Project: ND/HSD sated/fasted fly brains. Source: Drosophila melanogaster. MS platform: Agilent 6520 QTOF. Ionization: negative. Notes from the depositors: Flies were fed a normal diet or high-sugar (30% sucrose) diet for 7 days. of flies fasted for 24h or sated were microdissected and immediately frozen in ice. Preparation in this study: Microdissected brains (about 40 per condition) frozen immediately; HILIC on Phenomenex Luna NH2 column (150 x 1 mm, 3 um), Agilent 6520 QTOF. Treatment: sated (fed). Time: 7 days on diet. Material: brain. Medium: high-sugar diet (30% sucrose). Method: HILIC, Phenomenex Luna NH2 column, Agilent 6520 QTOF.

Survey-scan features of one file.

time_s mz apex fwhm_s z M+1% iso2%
1596 735.767 8.3e2 104 - - -
1596 152.932 8.2e2 35 - - -
1597 681.791 1.1e3 129 - - -
1597 537.806 1.1e3 167 - - -
1597 233.046 1.0e3 8 - - -
1597 295.886 8.9e2 6 - - -
1597 581.812 8.9e2 64 1 50 -
1598 413.857 1.7e3 11 - - -
1598 431.834 1.0e3 60 - - -
1599 137.937 2.1e3 204 - - -
1599 413.875 1.9e3 54 - - -
1599 314.897 1.6e3 12 - - -
1599 330.848 9.6e2 29 - - -
1600 392.856 8.0e2 43 - - -
1600 452.824 7.9e2 31 - - -
1600 373.862 7.8e2 45 - - -
1601 554.816 1.2e3 190 - - -
1601 197.039 1.2e3 45 - - -
1602 141.016 9.1e2 9 - - -
1602 248.969 8.3e2 11 - - -
1603 612.781 1.2e3 7 - - -
1604 314.891 1.6e3 24 - - -
1604 400.863 9.4e2 7 - - -
1604 630.794 8.5e2 38 - - -
1604 115.076 7.9e2 18 - - -
1605 594.776 2.2e3 254 - - -
1606 358.879 1.7e3 61 - - -
1606 613.785 8.1e2 51 - - -
1606 716.759 7.9e2 34 - - -
1607 639.783 1.3e3 138 1 58 -
1607 176.976 9.3e2 12 - - -
1607 329.029 8.3e2 5 - - -
1607 597.819 8.3e2 44 - - -
1608 196.907 2.0e3 20 - - -
1608 658.791 1.2e3 59 - - -
1608 637.785 1.1e3 57 - - -
1608 197.038 9.8e2 15 - - -
1609 198.954 1.2e3 29 - - -
1609 550.767 8.8e2 53 - - -
1610 138.937 2.1e3 54 - - -
